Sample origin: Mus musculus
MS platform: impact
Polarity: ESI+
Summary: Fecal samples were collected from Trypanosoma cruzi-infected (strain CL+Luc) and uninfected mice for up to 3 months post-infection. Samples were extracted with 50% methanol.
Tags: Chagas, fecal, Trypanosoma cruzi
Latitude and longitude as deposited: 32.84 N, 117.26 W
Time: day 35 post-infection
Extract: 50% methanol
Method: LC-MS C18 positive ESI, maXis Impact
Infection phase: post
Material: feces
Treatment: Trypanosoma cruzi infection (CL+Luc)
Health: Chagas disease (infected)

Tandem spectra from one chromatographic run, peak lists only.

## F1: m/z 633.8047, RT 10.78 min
strong [>25%]: 87.0501, 99.0846, 108.0918, 115.0795, 117.0958, 137.1113, 157.1272, 166.1330, 175.1376, 233.1782, 331.2152, 389.2505, 447.2927, 487.3251, 505.3407, 563.3776, 621.4218, 630.1765, 630.4276, 630.9279, 631.1651, 631.4231.

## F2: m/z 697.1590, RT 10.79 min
strong [>25%]: 117.0957, 380.2467, 389.2522, 395.2545, 409.2696, 419.2639, 424.2768, 438.2900, 447.2945, 453.2950, 467.3136, 482.3182, 505.3347, 563.3785, 569.3787, 621.4162, 651.4286, 679.4617.

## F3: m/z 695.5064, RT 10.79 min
strong [>25%]: 117.0958, 233.1798, 313.2024, 380.2508, 389.2537, 409.2705, 419.2666, 424.2763, 438.2903, 447.2971, 453.2935, 467.3143, 477.3033, 482.3162, 505.3367, 511.3401, 563.3777, 621.4171, 648.4422, 651.4352, 679.4625, 692.4699.

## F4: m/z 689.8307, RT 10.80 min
strong [>25%]: 117.0957, 175.1376, 361.2222, 366.2310, 380.2506, 395.2550, 395.7547, 409.2691, 419.2648, 424.2750, 424.7772, 438.2929, 447.2961, 453.2941, 467.3120, 467.8180, 477.3071, 482.3165, 505.3340, 511.3366, 540.3593, 648.4421.

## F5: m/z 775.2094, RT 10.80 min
strong [>25%]: 99.0853, 117.0967, 175.1386, 322.2094, 380.2481, 389.2538, 409.2706, 432.2729, 438.2913, 438.7961, 447.2976, 467.3083, 496.3347, 505.3370, 679.4649, 696.8082, 697.1462, 697.4788, 737.4996, 760.1875, 760.5118, 760.8447.

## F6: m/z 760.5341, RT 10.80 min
strong [>25%]: 157.1286, 417.2726, 439.2853, 453.2968, 475.3083, 475.8173, 490.3165, 504.3285, 533.3552, 563.3740, 648.1073, 648.4506, 696.8096, 697.1493, 711.4818, 711.8162, 712.1573, 741.1707, 757.7709, 758.0049, 758.2573, 758.5143.

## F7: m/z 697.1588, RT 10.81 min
strong [>25%]: 117.0963, 389.2545, 409.2722, 419.2642, 424.2761, 438.2906, 447.2949, 453.2937, 467.3077, 482.3148, 505.3369, 511.3365, 563.3773, 621.4219, 679.4607.

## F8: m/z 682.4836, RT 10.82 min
medium [5-25%]: 667.6938. strong [>25%]: 108.0925, 117.0961, 175.1376, 215.1517, 380.2501, 389.2519, 402.2616, 409.2698, 431.2833, 447.2939, 505.3358, 549.3618, 607.4071, 621.4182, 663.1219, 665.4428, 678.9494, 679.1982, 679.4608, 680.4664, 680.7176.

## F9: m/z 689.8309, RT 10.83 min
strong [>25%]: 117.0957, 175.1372, 313.2030, 366.2338, 380.2516, 389.2539, 395.2534, 409.2706, 419.2662, 424.2755, 431.2829, 438.2939, 447.2945, 453.2979, 467.3123, 482.3181, 496.3347, 505.3384, 511.3397, 525.3510, 540.3585, 667.7924.

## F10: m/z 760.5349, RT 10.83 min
strong [>25%]: 99.0858, 117.0953, 389.2520, 403.2514, 433.2801, 438.2913, 447.2924, 460.3035, 461.2949, 467.3105, 468.3049, 496.3284, 504.3275, 505.3322, 621.4128, 679.4605, 697.1384, 697.4774, 711.4872, 711.8129, 745.8439, 758.5049.

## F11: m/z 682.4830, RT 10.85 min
strong [>25%]: 117.0955, 175.1372, 380.2494, 389.2538, 409.2708, 431.2867, 438.2893, 447.2959, 467.3099, 489.3250, 496.3322, 505.3359, 549.3677, 563.3785, 607.4051, 621.4218, 678.9484, 679.2073, 679.4600, 680.4704.

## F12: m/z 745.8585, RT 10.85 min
strong [>25%]: 99.0857, 117.0949, 172.1158, 186.1273, 409.2743, 419.2652, 424.2773, 446.2870, 447.3015, 497.3228, 505.3349, 682.1390, 682.4648, 696.8076, 697.1483, 697.4774, 723.4839, 726.1576, 726.4859, 726.8328, 737.4976, 739.4761.

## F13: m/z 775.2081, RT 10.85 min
strong [>25%]: 157.1270, 175.1372, 186.1270, 380.2460, 389.2525, 438.2877, 447.2965, 467.3133, 496.3304, 505.3310, 541.3480, 682.1216, 682.4659, 696.8168, 697.1405, 697.4576, 737.5013, 745.5059, 745.8419, 760.1816, 760.5195, 760.8455.

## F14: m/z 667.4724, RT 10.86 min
medium [5-25%]: 117.0972, 175.1375, 233.1788, 438.7938, 467.3147, 496.3309, 563.3784, 649.1158, 664.4543, 665.4434. strong [>25%]: 380.2489, 389.2543, 409.2664, 438.2924, 447.2949, 505.3356, 621.4169, 648.1089, 648.4455, 648.7812, 663.7960, 664.1252.

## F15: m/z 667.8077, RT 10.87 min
medium [5-25%]: 371.2458, 496.3319. strong [>25%]: 115.0792, 117.0948, 175.1371, 215.1482, 233.1781, 380.2483, 389.2527, 409.2709, 438.2927, 438.7943, 447.2954, 467.3088, 467.8142, 505.3384, 554.3737, 563.3772, 621.4185, 648.1074, 648.4441, 648.7801.

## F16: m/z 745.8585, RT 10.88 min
strong [>25%]: 99.0845, 117.0961, 417.2627, 439.2748, 460.3021, 468.2967, 496.3278, 497.3208, 526.3432, 679.4586, 682.1305, 682.4622, 697.1404, 697.4661.

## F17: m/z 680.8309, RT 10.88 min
medium [5-25%]: 373.2401, 389.2523, 505.3361, 678.1367, 678.9553. strong [>25%]: 380.2478, 402.2606, 409.2683, 431.2827, 433.2806, 438.2897, 447.2926, 460.3030, 489.3222, 621.4194, 677.4570, 677.7079, 677.7977, 677.9616, 678.2095, 678.4515, 678.7026.

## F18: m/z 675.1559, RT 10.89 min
strong [>25%]: 117.0955, 175.1367, 373.2400, 375.2342, 380.2488, 389.2538, 402.2617, 409.2726, 409.7702, 431.2805, 431.7803, 433.2781, 438.2890, 447.2946, 460.3043, 460.8054, 467.3120, 489.3222, 491.3219, 496.3316, 518.3421, 525.3507.

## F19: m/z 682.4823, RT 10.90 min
strong [>25%]: 389.2558, 402.2595, 409.2682, 431.2812, 438.2916, 447.2954, 460.3031, 467.3110, 491.3222, 505.3344, 621.4239, 679.4583.

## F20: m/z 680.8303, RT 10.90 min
strong [>25%]: 175.1372, 389.2515, 402.2626, 409.2687, 431.2797, 447.2959, 460.3030, 467.3109, 489.3226, 505.3349, 518.3472, 563.3761, 607.4031, 621.4165, 665.4437, 677.4588, 677.7083, 677.9609, 678.2092, 678.4584, 678.7007, 678.9500.

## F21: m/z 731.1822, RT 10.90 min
strong [>25%]: 99.0861, 115.0794, 117.0952, 157.1267, 175.1378, 380.2467, 417.2662, 438.2870, 446.2893, 453.2985, 505.3374, 533.3496, 563.3780, 621.4126, 679.4645, 682.1361, 682.4658, 682.8032, 683.1326, 711.4874, 711.8193, 728.4962.

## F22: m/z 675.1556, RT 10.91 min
strong [>25%]: 117.0955, 313.2048, 344.2214, 373.2430, 380.2514, 389.2545, 402.2618, 409.2696, 431.2830, 431.7850, 433.2790, 438.2887, 447.2928, 460.3051, 460.8045, 467.3093, 467.8101, 489.3234, 496.3335, 496.8383, 505.3339, 518.3454.

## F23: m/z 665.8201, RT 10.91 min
strong [>25%]: 117.0955, 175.1365, 351.2259, 371.2425, 380.2507, 389.2542, 409.2683, 438.2904, 438.7958, 447.2934, 467.3134, 496.3318, 505.3353, 525.3484, 563.3763, 621.4196, 662.7031, 662.7844, 662.9501, 663.1196, 663.4547, 663.7870.

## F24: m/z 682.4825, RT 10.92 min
strong [>25%]: 117.0956, 389.2543, 402.2626, 409.2708, 438.2897, 447.2950, 460.3054, 489.3279, 505.3381, 563.3787, 607.4041, 621.4186, 665.4480, 679.4639, 680.4662.

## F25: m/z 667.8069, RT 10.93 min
strong [>25%]: 117.0961, 175.1374, 186.1283, 380.2482, 389.2523, 409.2705, 438.2910, 447.2950, 467.3111, 496.3315, 505.3372, 525.3521, 563.3804, 621.4210.

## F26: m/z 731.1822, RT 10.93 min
strong [>25%]: 117.0952, 409.2721, 446.2870, 447.2941, 467.3140, 496.3370, 504.3301, 563.3762, 621.4220, 667.4568, 679.4629, 682.1306, 682.4705, 682.8010, 711.8199, 728.4968.

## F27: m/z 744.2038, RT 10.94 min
strong [>25%]: 313.2053, 381.2396, 389.2547, 409.2665, 410.2611, 438.2899, 439.2774, 447.2970, 468.3038, 497.3220, 505.3352, 526.3458, 563.3796, 621.4250, 667.4636, 679.4695, 681.4454, 740.4954, 740.7375, 740.8335, 741.1661, 741.4960.

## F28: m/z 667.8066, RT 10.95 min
strong [>25%]: 117.0955, 380.2484, 389.2526, 409.2695, 438.2901, 447.2956, 467.3125, 467.8137, 496.3340, 505.3397, 525.3543, 563.3785, 621.4200.

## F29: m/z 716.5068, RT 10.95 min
strong [>25%]: 108.0910, 409.2709, 424.2758, 438.2910, 447.2956, 467.3216, 467.8228, 505.3322, 621.4188, 667.4627, 667.7944, 668.1324, 668.4597, 696.8100, 697.1467, 697.4774, 697.8157, 713.9819, 714.2369, 714.4934, 714.7347, 714.9828.

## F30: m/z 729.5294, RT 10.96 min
strong [>25%]: 117.0952, 388.2464, 389.2539, 409.2690, 438.2935, 446.2889, 446.7941, 447.2959, 467.3112, 475.3100, 504.3268, 505.3317, 533.3524, 679.4644, 682.1368, 682.4657, 682.8047, 725.8233, 726.1610, 726.2308, 726.4930, 726.8323.

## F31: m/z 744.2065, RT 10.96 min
strong [>25%]: 381.2368, 409.2724, 410.2612, 439.2875, 447.2933, 467.3109, 468.2999, 496.3383, 497.3241, 505.3320, 526.3423, 526.8495, 563.3828, 621.4154, 667.4565, 667.7967, 679.4633, 737.5040, 740.4978, 740.8300, 741.1661, 741.4962.

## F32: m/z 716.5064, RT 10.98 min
strong [>25%]: 99.0867, 117.0967, 157.1295, 395.2571, 419.2654, 424.2749, 438.2917, 447.2936, 453.2997, 467.3081, 482.3161, 505.3386, 621.4242, 667.4626, 667.7937, 668.1306, 697.1370, 713.9839, 714.2347, 714.4869, 714.7382, 714.9802.

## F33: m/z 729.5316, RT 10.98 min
strong [>25%]: 359.2250, 380.2500, 388.2458, 389.2532, 417.2697, 438.2865, 446.2906, 447.2977, 467.3143, 475.3083, 504.3275, 505.3378, 533.3549, 562.3718, 621.4220, 667.4623, 679.4629, 682.4726, 725.8273, 726.1602, 726.4946, 726.8271.

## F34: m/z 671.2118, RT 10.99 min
weak [<5%]: 669.1314. medium [5-25%]: 667.4588, 668.7969. strong [>25%]: 667.7934, 668.1281, 668.4622.

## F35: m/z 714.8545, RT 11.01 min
strong [>25%]: 389.2539, 409.2702, 409.7698, 419.2676, 424.2737, 438.2922, 453.2963, 467.3113, 467.8182, 482.3204, 505.3381, 511.3392, 540.3565, 621.4210, 667.4613, 667.7933, 668.1305, 679.4600, 709.4734, 711.4817, 711.8205, 712.1529.

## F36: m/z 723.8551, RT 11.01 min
medium [5-25%]: 117.0953, 175.1376, 388.2464, 389.2529, 417.2711, 438.2940, 446.2865, 447.2983, 467.3119, 475.3076, 504.3351, 562.3731, 701.8163, 702.1517, 721.8168, 722.1486. strong [>25%]: 667.4606, 667.7930, 668.1277, 668.4642, 701.4819, 721.4823.

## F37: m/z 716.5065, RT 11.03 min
strong [>25%]: 117.0956, 389.2564, 409.2697, 419.2639, 424.2759, 438.2896, 447.2973, 453.2967, 467.3127, 482.3182, 511.3368, 540.3655, 563.3793, 621.4174, 651.4312, 667.4572, 667.7938, 668.1247, 713.9810, 714.2326, 714.4836, 714.9827.

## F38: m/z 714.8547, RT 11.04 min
strong [>25%]: 380.2492, 389.2531, 409.2709, 419.2638, 424.2779, 438.2911, 447.2932, 453.2992, 477.3040, 482.3198, 496.3328, 505.3331, 511.3363, 540.3602, 651.4295, 667.4568, 667.7889, 668.1291, 679.4628, 709.4796, 711.8231, 712.1562.

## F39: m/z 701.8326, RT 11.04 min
medium [5-25%]: 402.2585, 460.3057, 489.3303, 505.3352. strong [>25%]: 117.0955, 132.1055, 175.1363, 409.2729, 431.2843, 467.3090, 621.4180, 679.4684, 682.1367, 682.1987, 682.4656, 682.8029, 683.1346, 698.9770, 699.2250, 699.4757, 699.7280, 699.9866.

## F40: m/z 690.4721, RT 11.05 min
weak [<5%]: 687.9688. medium [5-25%]: 668.7949, 686.8075, 687.8109, 688.1425, 688.2213, 688.4650, 688.9689. strong [>25%]: 667.4572, 667.7938, 668.1274, 668.4618, 687.1393, 687.4723.

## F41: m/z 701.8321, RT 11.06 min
strong [>25%]: 117.0982, 175.1382, 186.1286, 402.2612, 409.2714, 431.2814, 447.2898, 505.3371, 563.3793, 621.4260, 665.4378, 679.4582, 682.1318, 682.2045, 682.4684, 682.7986, 698.9782, 699.2327, 699.4844, 699.7253, 699.9814, 700.2169.

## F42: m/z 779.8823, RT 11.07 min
strong [>25%]: 117.0953, 157.1276, 175.1378, 373.2456, 403.2510, 432.2719, 447.2961, 461.2874, 496.3331, 667.4556, 667.7998, 668.1280, 679.4609, 701.8037, 702.1583, 716.1608, 716.4955, 716.8246, 730.8335, 731.1591, 731.5010, 731.8358.

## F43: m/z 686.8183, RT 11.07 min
weak [<5%]: 117.0960, 380.2508, 438.2905, 445.2783, 525.3577, 682.8082. medium [5-25%]: 447.2955, 668.4645, 668.8000, 670.9418, 671.1957, 683.4754, 683.8084. strong [>25%]: 667.4597, 667.7927, 668.1269, 683.1345.

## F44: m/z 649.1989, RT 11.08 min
strong [>25%]: 99.0835, 108.0895, 117.0970, 166.1331, 175.1368, 371.2375, 389.2482, 417.2683, 447.3052, 504.3314, 505.3351, 533.8519, 554.8759, 555.3633, 563.3788, 584.3866, 645.6833, 645.9290, 646.1786, 646.4581, 646.9723, 647.4417.

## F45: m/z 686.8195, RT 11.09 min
medium [5-25%]: 117.0959, 175.1396, 389.2549, 409.2696, 429.2893, 438.2923, 447.2979, 467.3102, 496.3382, 505.3336, 525.3562, 621.4177, 668.4618, 668.7989, 671.4402, 679.4709, 683.1368, 683.4727, 683.8111. strong [>25%]: 667.4576, 667.7921, 668.1266.

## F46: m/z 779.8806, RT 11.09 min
strong [>25%]: 87.0497, 409.2726, 409.7623, 438.2907, 447.2965, 461.3004, 467.3133, 489.3328, 490.3183, 548.3542, 554.3726, 563.3762, 621.4215, 667.4618, 667.7865, 701.4856, 701.7906, 702.1517, 716.1543, 716.4903, 716.8309, 731.1678.

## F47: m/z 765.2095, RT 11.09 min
medium [5-25%]: 762.5045. strong [>25%]: 117.0969, 175.1389, 405.2500, 424.2745, 453.2880, 468.3036, 477.3055, 667.4607, 667.7914, 701.4750, 701.8107, 702.1516, 716.1639, 716.4953, 716.8246, 717.1542, 717.4950, 745.5149, 745.8408, 761.7744, 762.0316.

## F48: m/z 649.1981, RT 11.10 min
strong [>25%]: 133.0889, 157.1241, 175.0383, 175.1355, 357.9041, 417.2700, 425.2690, 426.2589, 475.3080, 563.3780, 584.3891, 593.3784, 641.4476, 645.6834, 646.1804, 646.4696, 646.9681, 647.3855, 647.4304.

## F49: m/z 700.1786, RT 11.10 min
strong [>25%]: 117.0966, 175.1354, 373.2424, 389.2520, 402.2612, 409.2679, 431.2830, 438.2889, 447.2949, 460.3037, 489.3235, 505.3345, 518.3451, 621.4218, 665.4512, 679.4619, 696.7135, 696.8177, 696.9630, 697.1439, 697.2177, 697.4859.

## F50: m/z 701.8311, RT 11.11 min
strong [>25%]: 373.2420, 380.2495, 389.2536, 409.2742, 431.2812, 433.2813, 438.2923, 447.2986, 460.3032, 467.3119, 489.3278, 496.3343, 518.3447, 563.3813, 679.4629, 698.9764, 699.2339, 699.4811, 699.7332.

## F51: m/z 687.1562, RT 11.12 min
medium [5-25%]: 115.0799, 175.1363, 380.2509, 389.2563, 409.2719, 438.2950, 438.7937, 447.2970, 496.3271, 496.8372, 505.3334, 525.3459, 621.4192, 670.9474, 685.4642. strong [>25%]: 467.3126, 563.3765, 667.4595, 667.7921, 668.1284, 668.4529, 679.4668.

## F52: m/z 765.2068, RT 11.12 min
medium [5-25%]: 389.2518, 395.2553, 402.2569, 405.2471, 679.4482, 686.8069, 709.4692, 737.4993, 750.1909. strong [>25%]: 117.0969, 175.1379, 453.2988, 468.3067, 555.3693, 681.4415, 701.4860, 701.8168, 702.1485, 716.1534, 716.4864, 717.1558, 723.4941.

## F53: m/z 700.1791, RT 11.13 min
strong [>25%]: 117.0961, 389.2554, 402.2639, 409.2680, 431.2834, 433.2789, 438.2915, 447.2955, 460.3075, 460.8051, 467.3120, 489.3261, 518.3456, 563.3767, 621.4197, 665.4473, 679.4623, 696.7173, 696.9644, 697.1401, 697.2168, 697.4732.

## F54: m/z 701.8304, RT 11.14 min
strong [>25%]: 117.0956, 389.2564, 402.2638, 409.2685, 431.2837, 438.2938, 460.3047, 467.3087, 489.3221, 496.3342, 525.3542, 621.4197, 679.4637, 699.2277, 699.4780.

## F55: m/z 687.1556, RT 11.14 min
strong [>25%]: 117.0947, 175.1380, 313.2025, 380.2483, 389.2568, 409.2707, 438.2912, 438.7900, 447.2963, 467.3123, 496.3321, 505.3345, 525.3548, 554.3752, 563.3769, 621.4224, 667.4581, 667.7931, 668.1240, 679.4615, 680.4639, 685.4573.

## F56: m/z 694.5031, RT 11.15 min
strong [>25%]: 117.0952, 373.2409, 375.2400, 389.2535, 402.2610, 409.2704, 409.7717, 431.2867, 431.7872, 433.2804, 438.2926, 447.2925, 460.3038, 460.8098, 467.3133, 489.3263, 505.3380, 518.3462, 691.9718, 692.2252, 692.4698, 692.7207.

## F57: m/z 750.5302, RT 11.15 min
medium [5-25%]: 380.2517, 409.2720, 475.3109, 505.3332, 533.8568, 686.8067, 707.7232, 730.8237, 746.8408, 747.5222, 748.5351. strong [>25%]: 99.0864, 389.2562, 446.2881, 463.2965, 701.4774, 701.8165, 702.1526, 702.4812, 731.1671, 731.4993, 747.2635.

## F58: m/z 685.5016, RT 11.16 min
medium [5-25%]: 186.1295, 467.8144, 525.3516, 554.3736, 667.4631, 680.4625. strong [>25%]: 380.2499, 389.2539, 409.2680, 438.2915, 447.2962, 467.3163, 496.3315, 505.3359, 563.3763, 621.4246, 679.4593, 682.1339, 682.2065, 682.4631, 682.8051, 683.1394.

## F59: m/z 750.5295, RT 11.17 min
medium [5-25%]: 389.2520, 405.2499, 447.2932, 453.2935, 563.3759, 591.3895, 679.4690, 702.4825, 731.1649, 748.5384. strong [>25%]: 115.0807, 417.2720, 438.2904, 446.2894, 467.3104, 533.3556, 687.1315, 701.4813, 701.8147, 702.1481, 737.5052, 747.2554.

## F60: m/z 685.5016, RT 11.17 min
strong [>25%]: 117.0942, 175.1370, 313.2016, 380.2487, 389.2540, 409.2701, 409.7727, 438.2924, 438.7918, 447.2960, 467.3098, 496.3325, 505.3368, 525.3517, 563.3782, 621.4233, 679.4621, 682.1351, 682.1999, 682.4637, 682.8026, 683.1381.

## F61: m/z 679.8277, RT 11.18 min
strong [>25%]: 117.0955, 157.1092, 186.1277, 313.2008, 351.2290, 380.2495, 389.2547, 409.2685, 409.7740, 438.2912, 438.7932, 447.2943, 467.3128, 467.8111, 496.3354, 496.8356, 505.3338, 525.3527, 554.3724, 563.3795, 677.4567, 677.7124.

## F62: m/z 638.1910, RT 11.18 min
medium [5-25%]: 422.2592, 468.3167. strong [>25%]: 547.3641, 635.4257, 636.4041.

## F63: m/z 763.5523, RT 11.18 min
strong [>25%]: 117.0949, 380.2416, 389.2533, 439.2767, 447.2964, 467.3104, 468.3052, 497.3232, 525.3550, 526.3447, 555.8641, 686.8040, 687.1406, 687.4663, 701.4761, 701.8212, 759.8434, 760.1782, 760.5150, 760.8486, 761.5168, 761.7678.
